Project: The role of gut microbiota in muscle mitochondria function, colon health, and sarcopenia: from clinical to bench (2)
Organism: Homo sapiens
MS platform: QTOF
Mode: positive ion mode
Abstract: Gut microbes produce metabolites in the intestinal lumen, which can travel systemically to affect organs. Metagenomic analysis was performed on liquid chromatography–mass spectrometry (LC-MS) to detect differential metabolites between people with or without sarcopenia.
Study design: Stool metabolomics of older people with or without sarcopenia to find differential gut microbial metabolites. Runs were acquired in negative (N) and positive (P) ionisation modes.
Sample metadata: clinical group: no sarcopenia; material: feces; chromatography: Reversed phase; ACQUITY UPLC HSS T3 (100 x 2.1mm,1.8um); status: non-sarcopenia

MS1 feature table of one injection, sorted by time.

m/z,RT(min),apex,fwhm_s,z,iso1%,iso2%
229.131,2.62,6.2e2,2,-,-,-
267.168,2.62,5.8e2,3,-,-,-
132.102,2.62,3.0e2,6,-,-,-
282.152,2.62,3.5e2,4,-,-,-
214.108,2.63,4.1e2,3,-,-,-
358.197,2.64,3.7e2,3,-,-,-
133.086,2.66,4.8e2,2,-,-,-
287.207,2.66,4.1e2,5,-,-,-
307.202,2.66,3.7e2,3,-,-,-
319.150,2.67,1.0e3,3,-,-,-
256.116,2.67,6.7e2,2,-,-,-
325.175,2.67,6.1e2,3,-,-,-
130.065,2.67,4.8e2,7,-,-,-
262.982,2.67,3.1e2,8,-,-,-
151.075,2.68,8.8e2,24,-,-,-
225.112,2.68,4.3e2,6,-,-,-
179.070,2.68,3.2e2,4,-,-,-
256.964,2.69,1.2e3,58,-,-,-
460.276,2.69,1.1e3,3,-,-,-
137.060,2.69,8.4e2,4,-,-,-
147.081,2.69,7.4e2,2,-,-,-
189.091,2.69,6.1e2,2,-,-,-
136.075,2.69,5.4e2,6,-,-,-
255.121,2.69,5.3e2,11,-,-,-
281.076,2.69,4.4e2,2,-,-,-
86.061,2.69,3.9e2,3,-,-,-
482.257,2.69,3.8e2,2,-,-,-
237.073,2.69,3.2e2,2,-,-,-
165.131,2.69,2.8e2,6,-,-,-
209.078,2.70,5.5e2,7,-,-,-
239.138,2.70,3.9e2,2,-,-,-
223.096,2.70,2.7e2,4,-,-,-
153.091,2.71,1.2e3,40,-,-,-
193.084,2.71,5.5e2,49,-,-,-
223.141,2.71,4.4e2,3,-,-,-
165.091,2.71,3.9e2,5,-,-,-
197.080,2.71,3.8e2,5,-,-,-
222.098,2.71,3.2e2,2,-,-,-
126.022,2.71,3.2e2,3,-,-,-
359.228,2.72,3.9e2,2,-,-,-
513.236,2.72,3.8e2,2,-,-,-
288.191,2.72,3.8e2,3,-,-,-
91.015,2.72,3.0e2,3,-,-,-
155.070,2.72,3.0e2,6,-,-,-
123.081,2.73,3.3e2,6,-,-,-
70.065,2.73,3.0e2,13,-,-,-
383.090,2.73,3.0e2,2,-,-,-
260.103,2.74,7.1e2,3,-,-,-
146.059,2.74,5.7e2,3,-,-,-
300.095,2.74,4.2e2,2,-,-,-
155.107,2.74,3.7e2,3,-,-,-
79.055,2.74,3.6e2,7,-,-,-
307.094,2.74,3.6e2,2,-,-,-
84.081,2.74,3.3e2,9,-,-,-
306.218,2.75,6.8e2,3,-,-,-
188.070,2.75,4.3e2,5,-,-,-
191.022,2.75,3.1e2,10,-,-,-
180.101,2.76,4.3e2,3,-,-,-
126.999,2.76,2.7e2,7,-,-,-
77.039,2.76,2.5e2,4,-,-,-
267.168,2.77,5.6e2,3,-,-,-
334.212,2.77,4.1e2,2,-,-,-
96.044,2.77,3.8e2,2,-,-,-
125.071,2.77,1.2e3,3,-,-,-
167.080,2.77,1.2e3,3,-,-,-
213.087,2.77,1.1e3,3,-,-,-
80.050,2.77,9.3e2,3,-,-,-
124.063,2.77,8.9e2,2,-,-,-
108.045,2.77,8.5e2,3,-,-,-
237.122,2.77,8.4e2,2,-,-,-
180.088,2.77,8.2e2,2,-,-,-
287.125,2.77,8.1e2,3,-,-,-
214.095,2.77,7.5e2,2,-,-,-
319.114,2.77,6.3e2,2,-,-,-
241.116,2.77,6.2e2,2,-,-,-
137.069,2.77,5.4e2,2,-,-,-
138.055,2.77,5.3e2,2,-,-,-
332.218,2.77,4.3e2,7,-,-,-
191.082,2.77,3.9e2,3,-,-,-
268.118,2.77,3.0e2,2,-,-,-
209.091,2.78,8.5e2,2,-,-,-
139.086,2.78,8.0e2,3,-,-,-
165.066,2.78,7.7e2,3,-,-,-
302.207,2.78,5.5e2,9,-,-,-
104.993,2.78,5.3e2,70,-,-,-
272.937,2.78,3.7e2,6,-,-,-
149.070,2.78,3.7e2,2,-,-,-
126.022,2.78,2.8e2,4,-,-,-
136.062,2.80,1.0e3,5,-,-,-
223.141,2.80,5.2e2,2,-,-,-
307.092,2.80,4.4e2,2,-,-,-
143.073,2.80,3.9e2,3,-,-,-
346.165,2.80,3.2e2,2,-,-,-
197.118,2.81,7.1e2,25,-,-,-
345.213,2.81,6.5e2,4,-,-,-
201.070,2.81,3.2e2,2,-,-,-
131.118,2.82,3.8e2,5,-,-,-
289.938,2.82,3.1e2,3,-,-,-
430.265,2.82,3.0e2,2,-,-,-
241.105,2.82,4.1e2,20,-,-,-
319.128,2.82,3.6e2,2,-,-,-
262.982,2.82,2.9e2,9,-,-,-
488.270,2.83,6.7e2,3,-,-,-
221.069,2.83,5.1e2,3,-,-,-
293.149,2.84,8.0e2,5,-,-,-
146.060,2.84,6.8e2,4,-,-,-
227.083,2.84,5.4e2,4,-,-,-
180.066,2.84,5.3e2,2,-,-,-
238.071,2.84,5.0e2,3,-,-,-
198.076,2.84,4.5e2,5,-,-,-
499.326,2.84,4.3e2,2,-,-,-
112.953,2.84,3.2e2,12,-,-,-
197.079,2.84,2.8e2,6,-,-,-
323.160,2.85,1.3e3,7,-,-,-
247.108,2.85,9.8e2,4,-,-,-
315.133,2.85,6.0e2,4,-,-,-
317.145,2.85,5.7e2,2,-,-,-
316.133,2.85,5.6e2,2,-,-,-
295.115,2.85,4.1e2,11,-,-,-
199.092,2.85,3.6e2,4,-,-,-
156.080,2.85,3.4e2,2,-,-,-
288.191,2.85,3.4e2,4,-,-,-
107.086,2.85,3.3e2,5,-,-,-
94.041,2.85,3.2e2,25,-,-,-
226.108,2.85,3.1e2,2,-,-,-
358.207,2.86,1.3e3,2,-,-,-
363.162,2.86,1.0e3,3,-,-,-
360.210,2.86,7.9e2,4,-,-,-
212.093,2.86,5.0e2,3,-,-,-
130.065,2.86,2.9e2,3,-,-,-
244.118,2.87,9.9e2,4,-,-,-
318.192,2.87,7.6e2,3,-,-,-
237.110,2.87,5.4e2,25,-,-,-
224.092,2.88,1.1e3,3,-,-,-
121.029,2.88,7.4e2,2,-,-,-
151.075,2.88,7.3e2,16,-,-,-
246.076,2.88,6.6e2,4,-,-,-
155.107,2.88,3.8e2,17,-,-,-
258.170,2.90,7.4e2,3,-,-,-
298.162,2.90,4.7e2,2,-,-,-
137.060,2.90,4.5e2,7,-,-,-
276.180,2.90,3.5e2,2,-,-,-
84.081,2.91,3.2e2,10,-,-,-
266.101,2.92,4.5e2,9,-,-,-
98.962,2.92,3.9e2,5,-,-,-
301.119,2.92,3.0e2,4,-,-,-
166.087,2.92,1.1e3,4,-,-,-
169.080,2.92,1.0e3,4,-,-,-
184.097,2.92,8.5e2,3,-,-,-
138.092,2.92,4.9e2,2,-,-,-
310.119,2.92,4.6e2,4,-,-,-
358.140,2.92,4.3e2,2,-,-,-
349.139,2.92,4.0e2,5,-,-,-
181.086,2.92,3.6e2,10,-,-,-
199.095,2.92,3.2e2,8,-,-,-
171.094,2.93,8.4e2,4,-,-,-
417.165,2.93,8.2e2,8,-,-,-
331.165,2.93,6.6e2,3,-,-,-
264.087,2.93,5.3e2,3,-,-,-
116.070,2.93,5.2e2,6,-,-,-
328.222,2.93,4.8e2,9,-,-,-
125.060,2.93,2.9e2,6,-,-,-
366.170,2.94,1.3e3,3,1,25,-
313.162,2.94,1.0e3,3,-,-,-
340.175,2.94,8.1e2,3,-,-,-
206.079,2.94,6.7e2,3,-,-,-
209.078,2.94,6.0e2,21,-,-,-
285.124,2.94,4.7e2,7,-,-,-
70.065,2.94,4.5e2,6,-,-,-
191.154,2.94,3.8e2,6,-,-,-
346.196,2.94,3.2e2,4,-,-,-
77.039,2.94,3.2e2,7,-,-,-
134.060,2.95,4.8e2,2,-,-,-
97.065,2.95,4.7e2,24,-,-,-
387.238,2.95,4.7e2,2,-,-,-
287.034,2.95,4.3e2,2,-,-,-
239.089,2.95,2.8e2,4,-,-,-
114.502,2.96,9.0e2,3,-,-,-
144.045,2.96,6.5e2,2,-,-,-
231.170,2.96,5.9e2,3,-,-,-
320.993,2.96,5.0e2,3,-,-,-
100.505,2.96,4.1e2,2,-,-,-
123.508,2.96,3.9e2,2,-,-,-
237.150,2.96,3.9e2,2,-,-,-
148.039,2.96,3.7e2,2,-,-,-
253.104,2.97,1.0e3,19,-,-,-
296.160,2.97,8.0e2,3,-,-,-
251.132,2.97,4.6e2,2,-,-,-
321.147,2.97,4.3e2,2,-,-,-
213.112,2.97,9.1e2,17,-,-,-
266.175,2.97,6.5e2,3,-,-,-
127.075,2.97,5.4e2,73,-,-,-
158.979,2.97,4.9e2,2,-,-,-
283.115,2.97,3.9e2,5,-,-,-
111.044,2.97,3.8e2,24,-,-,-
191.022,2.97,2.5e2,5,-,-,-
195.101,2.98,8.3e2,51,-,-,-
281.100,2.98,2.4e2,4,-,-,-
377.170,2.99,1.2e3,3,1,23,-
99.044,2.99,8.6e2,18,-,-,-
169.083,2.99,8.0e2,12,-,-,-
183.101,2.99,7.4e2,13,-,-,-
174.113,2.99,7.2e2,2,-,-,-
196.095,2.99,4.8e2,2,-,-,-
267.168,2.99,4.7e2,3,-,-,-
93.070,2.99,4.4e2,24,-,-,-
139.075,2.99,4.0e2,14,-,-,-
293.148,2.99,3.6e2,2,-,-,-
123.081,2.99,3.3e2,5,-,-,-
249.171,3.00,1.0e3,3,-,-,-
304.165,3.00,6.4e2,6,-,-,-
141.091,3.00,5.8e2,41,-,-,-
171.101,3.00,4.9e2,18,-,-,-
235.095,3.00,3.6e2,16,-,-,-
85.065,3.00,3.6e2,14,-,-,-
273.181,3.01,7.8e2,3,-,-,-
81.034,3.01,5.5e2,36,-,-,-
94.041,3.01,4.0e2,40,-,-,-
305.149,3.01,3.2e2,5,-,-,-
125.026,3.01,3.2e2,4,-,-,-
169.123,3.01,3.0e2,5,-,-,-
155.070,3.01,3.0e2,11,-,-,-
95.085,3.02,5.4e2,28,-,-,-
330.190,3.02,4.3e2,4,-,-,-
223.044,3.03,1.1e3,3,-,-,-
276.171,3.03,8.7e2,4,-,-,-
273.123,3.03,8.6e2,3,-,-,-
229.063,3.03,7.2e2,3,-,-,-
228.124,3.03,6.8e2,2,-,-,-
113.986,3.03,4.4e2,2,-,-,-
111.080,3.03,4.2e2,12,-,-,-
113.096,3.04,9.8e2,4,-,-,-
207.079,3.04,7.5e2,3,-,-,-
264.070,3.04,5.3e2,2,-,-,-
250.106,3.04,2.8e2,2,-,-,-
109.065,3.05,5.6e2,50,-,-,-
217.155,3.05,4.8e2,6,-,-,-
346.196,3.05,4.4e2,2,-,-,-
402.232,3.06,1.0e3,3,-,-,-
407.189,3.06,9.8e2,2,-,-,-
135.044,3.06,9.5e2,4,-,-,-
327.069,3.06,5.1e2,3,-,-,-
311.147,3.06,4.8e2,19,-,-,-
281.099,3.06,4.4e2,9,-,-,-
239.089,3.06,3.7e2,7,-,-,-
315.134,3.06,3.7e2,2,-,-,-
373.244,3.06,3.6e2,2,-,-,-
297.130,3.06,3.2e2,16,-,-,-
327.139,3.06,2.6e2,5,-,-,-
265.105,3.06,1.3e3,20,1,19,-
403.070,3.06,7.1e2,3,-,-,-
309.131,3.06,6.8e2,12,-,-,-
107.049,3.06,6.0e2,12,-,-,-
339.167,3.06,5.2e2,3,-,-,-
86.999,3.06,4.9e2,3,-,-,-
269.099,3.06,4.6e2,9,-,-,-
218.999,3.06,3.7e2,3,-,-,-
123.043,3.06,3.5e2,3,-,-,-
153.054,3.06,3.3e2,6,-,-,-
281.033,3.07,9.4e2,4,-,-,-
262.038,3.07,5.9e2,3,-,-,-
341.171,3.07,5.5e2,3,-,-,-
247.165,3.07,5.5e2,3,-,-,-
255.121,3.07,5.2e2,27,-,-,-
429.165,3.07,3.7e2,2,-,-,-
295.115,3.07,3.3e2,4,-,-,-
330.238,3.08,5.7e2,6,-,-,-
271.114,3.08,3.8e2,16,-,-,-
120.080,3.09,5.6e2,4,-,-,-
227.128,3.10,9.7e2,28,-,-,-
130.065,3.10,5.0e2,12,-,-,-
313.161,3.10,4.7e2,4,-,-,-
298.162,3.11,1.1e3,3,-,-,-
249.111,3.11,5.7e2,19,-,-,-
111.080,3.11,4.2e2,8,-,-,-
71.953,3.11,2.9e2,2,-,-,-
223.094,3.12,8.8e2,23,-,-,-
155.070,3.12,3.6e2,4,-,-,-
285.126,3.12,3.5e2,7,-,-,-
219.113,3.13,6.8e2,2,-,-,-
169.122,3.13,4.8e2,11,-,-,-
93.070,3.13,3.9e2,11,-,-,-
191.107,3.13,3.9e2,14,-,-,-
132.102,3.13,3.7e2,5,-,-,-
123.081,3.13,3.4e2,11,-,-,-
125.025,3.13,3.2e2,5,-,-,-
179.107,3.13,2.7e2,6,-,-,-
125.096,3.13,2.6e2,3,-,-,-
272.937,3.13,2.6e2,2,-,-,-
160.077,3.14,5.8e2,3,-,-,-
327.177,3.14,4.8e2,8,-,-,-
233.092,3.14,4.0e2,2,-,-,-
207.101,3.15,1.1e3,22,-,-,-
251.126,3.15,6.8e2,17,-,-,-
81.070,3.15,6.6e2,14,-,-,-
330.191,3.15,5.6e2,7,-,-,-
387.155,3.15,4.0e2,4,-,-,-
308.131,3.15,3.8e2,4,-,-,-
107.086,3.15,3.7e2,21,-,-,-
70.958,3.15,3.1e2,13,-,-,-
113.060,3.16,6.5e2,12,-,-,-
137.097,3.16,4.5e2,23,-,-,-
141.040,3.16,4.3e2,61,-,-,-
131.930,3.16,3.9e2,12,-,-,-
377.146,3.16,9.9e2,2,-,-,-
327.069,3.16,5.3e2,3,-,-,-
97.065,3.16,4.5e2,12,-,-,-
312.226,3.16,4.1e2,2,-,-,-
336.159,3.16,3.5e2,3,-,-,-
96.044,3.17,3.8e2,2,-,-,-
285.161,3.17,2.5e2,2,-,-,-
86.061,3.18,9.8e2,3,-,-,-
354.145,3.18,5.5e2,9,-,-,-
79.055,3.18,5.2e2,29,-,-,-
77.039,3.18,3.8e2,11,-,-,-
302.154,3.18,3.7e2,4,-,-,-
310.126,3.18,3.2e2,2,-,-,-
274.105,3.19,1.2e3,3,-,-,-
309.180,3.19,9.5e2,7,-,-,-
266.175,3.19,6.5e2,3,-,-,-
305.150,3.19,4.6e2,8,-,-,-
300.124,3.19,4.4e2,2,-,-,-
209.117,3.20,1.1e3,23,-,-,-
215.126,3.20,5.9e2,12,-,-,-
253.143,3.20,4.7e2,25,-,-,-
407.203,3.20,4.3e2,2,-,-,-
199.088,3.20,3.6e2,2,-,-,-
113.963,3.20,3.6e2,6,-,-,-
239.127,3.21,4.3e2,17,-,-,-
81.033,3.21,4.1e2,12,-,-,-
155.107,3.21,3.1e2,11,-,-,-
327.140,3.21,2.3e2,3,-,-,-
169.078,3.21,1.0e3,7,-,-,-
216.102,3.21,4.7e2,2,-,-,-
349.139,3.22,6.5e2,4,-,-,-
295.071,3.23,1.1e3,4,-,-,-
446.259,3.23,7.8e2,2,-,-,-
451.214,3.23,5.6e2,2,-,-,-
360.180,3.23,5.5e2,2,-,-,-
340.259,3.23,4.4e2,6,-,-,-
157.974,3.23,3.8e2,35,-,-,-
159.992,3.24,4.4e2,25,-,-,-
146.060,3.24,4.3e2,3,-,-,-
295.154,3.24,2.7e2,11,-,-,-
299.102,3.25,4.9e2,3,-,-,-
223.133,3.25,3.1e2,6,-,-,-
359.228,3.26,4.9e2,4,-,-,-
149.096,3.26,3.4e2,21,-,-,-
165.090,3.26,9.0e2,13,-,-,-
185.116,3.26,8.1e2,4,-,-,-
139.075,3.26,3.1e2,10,-,-,-
271.111,3.26,2.9e2,5,-,-,-
211.133,3.27,7.2e2,12,-,-,-
215.082,3.27,4.2e2,11,-,-,-
281.135,3.27,4.0e2,4,-,-,-
71.050,3.27,3.8e2,21,-,-,-
199.133,3.27,3.4e2,2,-,-,-
74.932,3.27,3.4e2,4,-,-,-
193.122,3.28,5.0e2,2,-,-,-
283.153,3.28,4.7e2,3,-,-,-
282.190,3.29,6.7e2,2,-,-,-
262.981,3.29,3.6e2,3,-,-,-
293.100,3.31,9.9e2,3,-,-,-
338.967,3.31,3.5e2,9,-,-,-
300.180,3.33,5.0e2,3,-,-,-
305.136,3.33,4.8e2,2,-,-,-
273.135,3.33,3.3e2,4,-,-,-
245.128,3.34,4.3e2,2,-,-,-
360.181,3.35,7.6e2,4,-,-,-
120.081,3.35,4.1e2,4,-,-,-
347.124,3.37,1.0e3,3,-,-,-
144.082,3.37,4.2e2,5,-,-,-
459.278,3.38,7.9e2,2,-,-,-
191.022,3.38,2.9e2,7,-,-,-
219.149,3.39,6.7e2,3,-,-,-
115.075,3.41,3.8e2,3,-,-,-
98.962,3.41,3.0e2,4,-,-,-
169.077,3.41,3.1e2,7,-,-,-
278.186,3.42,9.1e2,3,-,-,-
273.217,3.42,8.0e2,3,-,-,-
514.322,3.42,4.6e2,2,-,-,-
253.143,3.42,3.8e2,8,-,-,-
251.175,3.43,5.1e2,2,-,-,-
151.075,3.43,3.3e2,4,-,-,-
314.175,3.44,7.7e2,3,-,-,-
363.181,3.45,1.0e3,3,-,-,-
232.153,3.46,1.1e3,2,-,-,-
254.136,3.46,6.8e2,2,-,-,-
214.144,3.46,5.6e2,2,-,-,-
96.081,3.46,5.5e2,2,-,-,-
130.159,3.46,3.7e2,6,-,-,-
107.967,3.46,3.7e2,5,-,-,-
71.953,3.46,2.9e2,4,-,-,-
243.120,3.46,2.9e2,4,-,-,-
184.096,3.47,7.9e2,6,-,-,-
321.143,3.47,7.9e2,3,-,-,-
343.126,3.47,3.9e2,2,-,-,-
53.020,3.47,3.1e2,4,-,-,-
165.091,3.48,7.2e2,32,-,-,-
241.099,3.48,5.5e2,5,-,-,-
